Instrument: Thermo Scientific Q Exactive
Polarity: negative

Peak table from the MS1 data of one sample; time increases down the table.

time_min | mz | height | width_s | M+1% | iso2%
15.84 | 263.475 | 1.2e5 | 49 | - | -
15.85 | 85.999 | 3.6e5 | 5 | - | -
15.86 | 96.939 | 3.5e5 | 2 | - | -
15.86 | 101.024 | 1.9e5 | 4 | - | -
15.86 | 78.937 | 1.2e5 | 9 | - | -
15.87 | 282.111 | 1.3e5 | 16 | - | -
15.87 | 116.972 | 2.1e5 | 10 | - | -
15.88 | 155.065 | 1.3e5 | 20 | - | -
15.88 | 136.892 | 9.8e4 | 11 | - | -
15.89 | 97.000 | 3.7e5 | 2 | - | -
15.89 | 78.981 | 1.3e5 | 1 | - | -
15.90 | 264.100 | 1.4e5 | 12 | - | -
15.91 | 96.938 | 3.7e5 | 7 | - | -
15.91 | 147.067 | 1.5e5 | 12 | - | -
15.91 | 251.097 | 1.1e5 | 11 | - | -
15.91 | 134.895 | 2.8e5 | 13 | - | -
15.91 | 101.061 | 2.3e5 | 6 | - | -
15.91 | 233.086 | 9.9e4 | 13 | - | -
15.92 | 156.997 | 1.3e5 | 35 | - | -
15.92 | 78.981 | 1.3e5 | 6 | - | -
15.93 | 426.022 | 2.3e5 | 60 | - | -
15.94 | 98.024 | 3.1e5 | 28 | - | -
15.94 | 97.001 | 1.7e5 | 1 | - | -
15.94 | 78.936 | 1.3e5 | 8 | - | -
15.95 | 111.020 | 1.9e5 | 40 | - | -
15.96 | 96.999 | 3.7e5 | 9 | - | -
15.96 | 293.176 | 6.8e5 | 151 | - | -
15.96 | 278.000 | 9.9e4 | 9 | - | -
15.97 | 115.003 | 1.7e5 | 22 | - | -
15.99 | 306.076 | 4.7e5 | 151 | - | -
16.00 | 92.975 | 2.0e5 | 39 | - | -
16.02 | 98.024 | 3.0e5 | 3 | - | -
16.03 | 101.060 | 1.9e5 | 3 | - | -
16.04 | 78.937 | 1.2e5 | 5 | - | -
16.06 | 97.000 | 3.9e5 | 6 | - | -
16.07 | 98.024 | 2.8e5 | 3 | 8 | -
16.08 | 611.144 | 3.4e5 | 47 | - | -
16.12 | 78.937 | 1.4e5 | 3 | - | -
16.13 | 141.070 | 8.3e5 | 4 | - | -
16.13 | 97.000 | 4.2e5 | 2 | - | -
16.13 | 78.981 | 1.4e5 | 4 | - | -
16.14 | 141.069 | 7.1e5 | 1 | - | -
16.15 | 96.999 | 3.6e5 | 4 | - | -
16.15 | 85.999 | 2.8e5 | 3 | - | -
16.15 | 98.024 | 2.9e5 | 3 | - | -
16.16 | 101.061 | 1.9e5 | 17 | - | -
16.16 | 111.009 | 2.9e5 | 7 | - | -
16.18 | 85.999 | 2.6e5 | 3 | - | -
16.18 | 96.939 | 4.8e5 | 5 | - | -
16.18 | 78.936 | 1.6e5 | 4 | - | -
16.19 | 482.960 | 1.1e5 | 31 | - | -
16.20 | 278.000 | 1.5e5 | 14 | - | -
16.20 | 98.024 | 3.1e5 | 3 | - | -
16.21 | 141.070 | 7.0e5 | 2 | 4 | -
16.21 | 96.938 | 3.7e5 | 3 | - | -
16.21 | 358.869 | 1.1e5 | 37 | - | -
16.22 | 505.987 | 8.5e5 | 56 | - | -
16.23 | 140.964 | 5.4e5 | 2 | - | -
16.23 | 217.003 | 1.2e5 | 139 | - | -
16.24 | 134.017 | 2.1e5 | 56 | - | -
16.24 | 506.991 | 1.2e5 | 32 | 34 | -
16.25 | 134.894 | 2.8e5 | 16 | - | -
16.25 | 115.003 | 2.5e5 | 15 | - | -
16.25 | 92.975 | 2.4e5 | 23 | - | -
16.26 | 87.009 | 1.9e5 | 9 | - | -
16.26 | 195.051 | 2.1e5 | 28 | - | -
16.26 | 78.981 | 2.0e5 | 7 | - | -
16.27 | 141.070 | 6.6e5 | 10 | - | -
16.27 | 97.000 | 5.5e5 | 6 | - | -
16.27 | 521.982 | 1.9e5 | 32 | - | -
16.27 | 96.939 | 5.6e5 | 10 | - | -
16.28 | 78.937 | 1.9e5 | 6 | - | -
16.29 | 203.023 | 2.3e5 | 130 | - | -
16.29 | 202.026 | 1.7e5 | 122 | - | -
16.30 | 140.964 | 5.7e5 | 5 | - | -
16.30 | 168.043 | 2.6e5 | 71 | - | -
16.30 | 98.974 | 3.2e5 | 73 | - | -
16.30 | 129.055 | 2.0e5 | 58 | - | -
16.31 | 97.000 | 5.8e5 | 3 | - | -
16.31 | 98.024 | 3.4e5 | 10 | - | -
16.31 | 198.917 | 3.2e5 | 40 | - | -
16.31 | 191.102 | 2.4e5 | 3 | - | -
16.31 | 78.981 | 2.0e5 | 7 | - | -
16.32 | 115.003 | 2.3e5 | 5 | - | -
16.32 | 456.846 | 1.4e5 | 46 | - | -
16.33 | 96.939 | 5.9e5 | 5 | - | -
16.33 | 336.887 | 2.9e5 | 54 | - | -
16.34 | 101.024 | 2.7e5 | 126 | - | -
16.36 | 238.981 | 1.1e5 | 51 | - | -
16.36 | 166.014 | 1.8e5 | 40 | - | -
16.37 | 190.937 | 2.6e5 | 4 | - | -
16.37 | 141.071 | 5.3e5 | 3 | - | -
16.40 | 92.975 | 2.4e5 | 95 | - | -
16.40 | 191.105 | 2.9e5 | 7 | - | -
16.40 | 127.001 | 1.9e5 | 49 | - | -
16.41 | 129.019 | 2.1e5 | 60 | - | -
16.41 | 115.003 | 2.0e5 | 16 | - | -
16.42 | 96.939 | 5.8e5 | 6 | - | -
16.42 | 198.983 | 2.3e5 | 112 | - | -
16.43 | 190.936 | 2.6e5 | 1 | - | -
16.43 | 87.009 | 2.7e5 | 11 | - | -
16.44 | 191.102 | 2.7e5 | 1 | - | -
16.45 | 434.864 | 1.5e5 | 44 | - | -
16.45 | 116.071 | 6.2e5 | 141 | - | -
16.45 | 147.030 | 1.7e5 | 63 | - | -
16.45 | 158.925 | 1.2e5 | 39 | - | -
16.46 | 141.070 | 4.8e5 | 2 | - | -
16.46 | 191.105 | 3.1e5 | 1 | - | -
16.46 | 78.981 | 2.0e5 | 2 | - | -
16.46 | 80.963 | 1.2e5 | 43 | - | -
16.46 | 85.029 | 1.5e5 | 18 | - | -
16.47 | 140.963 | 4.5e5 | 2 | - | -
16.47 | 190.935 | 3.1e5 | 2 | 8 | -
16.47 | 78.936 | 1.9e5 | 2 | - | -
16.47 | 112.012 | 1.3e5 | 57 | - | -
16.48 | 96.939 | 5.7e5 | 1 | - | -
16.50 | 412.882 | 1.7e5 | 36 | - | -
16.50 | 97.000 | 5.4e5 | 3 | - | -
16.50 | 141.070 | 4.2e5 | 2 | - | -
16.50 | 190.933 | 2.1e5 | 2 | - | -
16.50 | 194.030 | 1.5e5 | 55 | - | -
16.51 | 85.999 | 2.2e5 | 10 | - | -
16.51 | 129.055 | 1.8e5 | 8 | - | -
16.52 | 193.023 | 3.5e5 | 56 | - | -
16.52 | 190.935 | 3.2e5 | 6 | - | -
16.52 | 140.963 | 4.2e5 | 3 | - | -
16.52 | 292.923 | 2.4e5 | 32 | - | -
16.52 | 78.936 | 1.8e5 | 3 | - | -
16.54 | 314.905 | 3.9e5 | 46 | - | -
16.54 | 87.009 | 2.6e5 | 4 | - | -
16.54 | 85.999 | 2.5e5 | 2 | - | -
16.54 | 78.936 | 1.8e5 | 2 | - | -
16.56 | 96.939 | 5.3e5 | 4 | - | -
16.56 | 140.963 | 4.1e5 | 2 | - | -
16.56 | 85.999 | 2.4e5 | 1 | - | -
16.56 | 85.029 | 1.6e5 | 26 | - | -
16.57 | 96.939 | 5.3e5 | 6 | - | -
16.57 | 140.963 | 4.1e5 | 1 | - | -
16.57 | 78.936 | 1.8e5 | 1 | - | -
16.58 | 173.009 | 2.5e5 | 60 | - | -
16.59 | 115.040 | 4.5e5 | 154 | - | -
16.59 | 87.009 | 2.5e5 | 3 | - | -
16.59 | 97.000 | 5.1e5 | 10 | - | -
16.59 | 141.071 | 3.9e5 | 6 | 5 | -
16.59 | 78.981 | 1.7e5 | 6 | - | -
16.62 | 196.894 | 1.9e5 | 40 | - | -
16.62 | 159.965 | 1.6e5 | 60 | - | -
16.64 | 96.940 | 4.2e5 | 3 | - | -
16.64 | 190.936 | 2.9e5 | 2 | - | -
16.64 | 78.982 | 1.5e5 | 4 | - | -
16.67 | 141.070 | 3.6e5 | 4 | - | -
16.68 | 87.009 | 2.5e5 | 3 | - | -
16.68 | 97.000 | 4.4e5 | 2 | - | -
16.68 | 98.024 | 2.8e5 | 24 | 7 | -
16.69 | 134.894 | 2.7e5 | 4 | - | -
16.70 | 97.000 | 4.3e5 | 3 | - | -
16.70 | 85.999 | 2.9e5 | 12 | - | -
16.72 | 87.009 | 2.3e5 | 8 | - | -
16.73 | 141.070 | 3.5e5 | 6 | - | -
16.73 | 132.086 | 2.1e5 | 8 | - | -
16.75 | 115.003 | 1.5e5 | 42 | - | -
16.75 | 134.894 | 2.8e5 | 3 | - | -
16.75 | 251.041 | 1.1e5 | 31 | - | -
16.78 | 85.999 | 2.8e5 | 9 | - | -
16.78 | 132.086 | 2.3e5 | 3 | - | -
16.80 | 191.101 | 2.2e5 | 5 | - | -
16.81 | 96.939 | 4.0e5 | 4 | - | -
16.81 | 190.936 | 2.7e5 | 8 | 7 | -
16.81 | 132.086 | 2.5e5 | 5 | 9 | -
16.81 | 78.937 | 1.5e5 | 9 | - | -
16.82 | 96.939 | 3.2e5 | 2 | - | -
16.82 | 213.085 | 2.3e5 | 33 | - | -
16.82 | 78.937 | 1.1e5 | 2 | - | -
16.84 | 134.894 | 2.6e5 | 2 | - | -
16.84 | 87.009 | 2.2e5 | 11 | - | -
16.84 | 78.981 | 1.3e5 | 7 | - | -
16.85 | 97.000 | 3.7e5 | 7 | - | -
16.85 | 141.070 | 3.2e5 | 7 | 5 | 33
16.85 | 191.104 | 2.5e5 | 10 | 7 | -
16.86 | 96.938 | 2.9e5 | 2 | - | -
16.89 | 96.938 | 3.3e5 | 2 | - | -
16.89 | 140.962 | 2.9e5 | 4 | - | -
16.89 | 190.934 | 2.3e5 | 4 | 7 | -
16.89 | 97.001 | 1.4e5 | 2 | - | -
16.89 | 78.936 | 1.2e5 | 4 | - | -
16.89 | 131.034 | 9.8e4 | 1 | - | -
16.89 | 76.970 | 1.7e5 | 70 | - | -
16.92 | 96.939 | 3.3e5 | 5 | - | -
16.92 | 140.964 | 3.0e5 | 5 | - | -
16.92 | 190.936 | 2.4e5 | 5 | - | -
16.92 | 78.937 | 1.2e5 | 6 | - | -
16.95 | 78.981 | 1.1e5 | 5 | - | -
16.96 | 141.071 | 2.8e5 | 1 | - | -
16.96 | 154.947 | 1.2e5 | 9 | - | -
16.96 | 131.035 | 9.9e4 | 2 | - | -
16.97 | 78.936 | 1.0e5 | 6 | - | -
16.97 | 191.102 | 2.1e5 | 2 | - | -
16.98 | 85.029 | 1.2e5 | 6 | - | -
16.98 | 85.999 | 2.8e5 | 20 | - | -
16.98 | 76.970 | 1.6e5 | 1 | - | -
16.99 | 96.938 | 2.9e5 | 3 | - | -
17.00 | 141.070 | 2.8e5 | 3 | 5 | -
17.00 | 191.104 | 2.3e5 | 22 | - | -
17.00 | 78.981 | 1.0e5 | 3 | - | -
17.02 | 140.964 | 2.8e5 | 2 | - | -
17.02 | 190.936 | 2.3e5 | 2 | - | -
17.03 | 96.939 | 3.0e5 | 3 | - | -
17.04 | 141.069 | 2.7e5 | 1 | - | -
17.04 | 154.947 | 1.2e5 | 4 | - | -
17.04 | 87.009 | 2.1e5 | 39 | - | -
17.07 | 97.000 | 2.8e5 | 8 | - | -
17.09 | 191.102 | 2.0e5 | 6 | - | -
17.12 | 154.947 | 1.2e5 | 4 | - | -
17.14 | 85.029 | 1.2e5 | 9 | - | -
17.15 | 97.000 | 2.8e5 | 9 | - | -
17.15 | 154.947 | 1.4e5 | 2 | - | -
17.15 | 140.962 | 2.5e5 | 3 | - | -
17.15 | 190.934 | 2.1e5 | 3 | - | -
17.16 | 143.107 | 2.5e5 | 91 | - | -
17.16 | 96.939 | 2.7e5 | 4 | - | -
17.20 | 141.070 | 2.6e5 | 9 | - | -
17.25 | 191.102 | 1.3e5 | 4 | - | -
17.27 | 96.939 | 2.3e5 | 2 | - | -
17.27 | 154.947 | 1.5e5 | 6 | - | -
17.29 | 140.964 | 2.3e5 | 5 | - | -
17.30 | 85.999 | 2.7e5 | 25 | - | -
17.32 | 154.947 | 1.6e5 | 2 | - | -
17.32 | 145.152 | 1.3e5 | 3 | 10 | -
17.32 | 191.102 | 1.1e5 | 3 | - | -
17.36 | 154.947 | 1.6e5 | 1 | - | -
17.36 | 146.095 | 1.1e5 | 26 | - | -
17.36 | 265.057 | 2.4e5 | 29 | - | -
17.36 | 141.070 | 2.2e5 | 5 | - | -
17.36 | 145.154 | 1.7e5 | 10 | - | -
17.37 | 243.075 | 1.6e5 | 34 | - | -
17.38 | 154.947 | 1.5e5 | 3 | - | -
17.39 | 227.101 | 4.3e5 | 29 | - | -
17.39 | 96.999 | 2.1e5 | 2 | - | -
17.40 | 96.939 | 2.4e5 | 3 | - | -
17.42 | 146.966 | 4.2e5 | 29 | - | -
17.43 | 247.990 | 1.3e5 | 40 | - | -
17.44 | 172.957 | 3.8e5 | 71 | - | -
17.44 | 146.046 | 1.2e5 | 16 | - | -
17.44 | 236.952 | 2.7e5 | 71 | - | -
17.44 | 115.076 | 1.7e5 | 79 | 10 | -
17.45 | 146.101 | 8.2e5 | 32 | - | -
17.45 | 154.947 | 1.6e5 | 4 | - | -
17.45 | 313.931 | 1.5e5 | 42 | - | -
17.45 | 320.047 | 1.0e5 | 31 | - | -
17.46 | 278.000 | 3.7e5 | 36 | - | -
17.46 | 241.086 | 1.5e5 | 32 | - | -
17.47 | 156.998 | 1.7e5 | 71 | - | -
17.47 | 97.000 | 2.4e5 | 3 | - | -
17.47 | 141.071 | 2.1e5 | 3 | - | -
17.48 | 145.041 | 1.5e5 | 6 | - | -
17.49 | 96.938 | 2.3e5 | 2 | - | -
17.49 | 140.962 | 2.1e5 | 2 | - | -
17.49 | 154.947 | 1.6e5 | 6 | - | -
17.54 | 129.055 | 1.9e5 | 85 | - | -
17.54 | 145.154 | 1.5e5 | 5 | - | -
17.54 | 115.003 | 1.4e5 | 26 | - | -
17.55 | 227.005 | 1.0e5 | 84 | - | -
17.56 | 235.953 | 6.8e5 | 51 | - | -
17.56 | 156.005 | 1.1e5 | 87 | - | -
17.57 | 96.938 | 2.2e5 | 1 | - | -
17.57 | 140.962 | 1.9e5 | 1 | - | -
17.58 | 122.033 | 1.6e5 | 154 | - | -
17.58 | 95.980 | 1.2e5 | 81 | - | -
17.59 | 156.001 | 2.4e5 | 97 | - | -
17.59 | 76.970 | 2.3e5 | 46 | - | -
17.59 | 101.061 | 1.9e5 | 98 | - | -
17.60 | 96.938 | 2.2e5 | 1 | - | -
17.60 | 140.962 | 1.9e5 | 1 | - | -
17.60 | 141.069 | 1.8e5 | 2 | - | -
17.60 | 196.994 | 1.4e5 | 70 | - | -
17.64 | 141.070 | 2.0e5 | 10 | - | -
17.67 | 154.947 | 1.4e5 | 2 | - | -
17.67 | 141.069 | 1.2e5 | 2 | - | -
17.68 | 191.106 | 1.4e5 | 3 | - | -
17.68 | 85.999 | 2.3e5 | 3 | - | -
17.69 | 138.019 | 5.1e5 | 157 | - | -
17.71 | 97.000 | 2.3e5 | 6 | - | -
17.72 | 85.999 | 2.3e5 | 3 | - | -
17.73 | 87.009 | 2.2e5 | 6 | - | -
17.73 | 154.947 | 1.5e5 | 4 | - | -
17.75 | 190.937 | 1.6e5 | 4 | - | -
17.75 | 140.965 | 1.2e5 | 6 | - | -
17.75 | 96.999 | 2.4e5 | 6 | - | -
17.75 | 96.938 | 1.7e5 | 4 | - | -
17.78 | 85.999 | 2.2e5 | 6 | - | -
17.79 | 154.947 | 1.4e5 | 2 | - | -
17.81 | 96.939 | 2.5e5 | 14 | - | -
17.82 | 97.000 | 2.3e5 | 5 | - | -
17.82 | 141.071 | 1.8e5 | 14 | - | -
17.83 | 76.970 | 1.9e5 | 5 | - | -
17.83 | 87.009 | 2.3e5 | 6 | - | -
17.84 | 154.947 | 1.4e5 | 3 | - | -
17.86 | 190.933 | 2.7e5 | 11 | - | -
17.86 | 191.102 | 2.4e5 | 4 | - | -
17.86 | 96.938 | 2.2e5 | 8 | - | -
17.86 | 140.962 | 1.5e5 | 19 | - | -
17.88 | 87.009 | 2.2e5 | 2 | - | -
17.89 | 96.999 | 2.3e5 | 2 | - | -
17.89 | 154.947 | 1.5e5 | 2 | - | -
17.89 | 115.003 | 1.1e5 | 6 | - | -
17.90 | 294.993 | 1.7e5 | 16 | - | -
17.90 | 85.029 | 1.6e5 | 37 | - | -
17.90 | 234.913 | 1.1e5 | 22 | - | -
17.91 | 76.970 | 1.9e5 | 5 | - | -
17.91 | 85.999 | 2.1e5 | 4 | - | -
17.93 | 194.030 | 1.4e5 | 26 | - | -
17.94 | 190.936 | 2.9e5 | 16 | - | -
17.94 | 254.913 | 2.1e5 | 19 | - | -
17.94 | 191.106 | 1.9e5 | 4 | 11 | -
17.94 | 195.905 | 1.3e5 | 44 | - | -
17.95 | 190.938 | 2.0e5 | 4 | - | -
17.96 | 194.905 | 7.4e5 | 70 | - | -
17.96 | 97.000 | 2.4e5 | 4 | - | -
17.96 | 252.924 | 1.5e5 | 23 | - | -
17.96 | 85.029 | 1.4e5 | 2 | - | -
17.96 | 154.947 | 1.3e5 | 3 | - | -
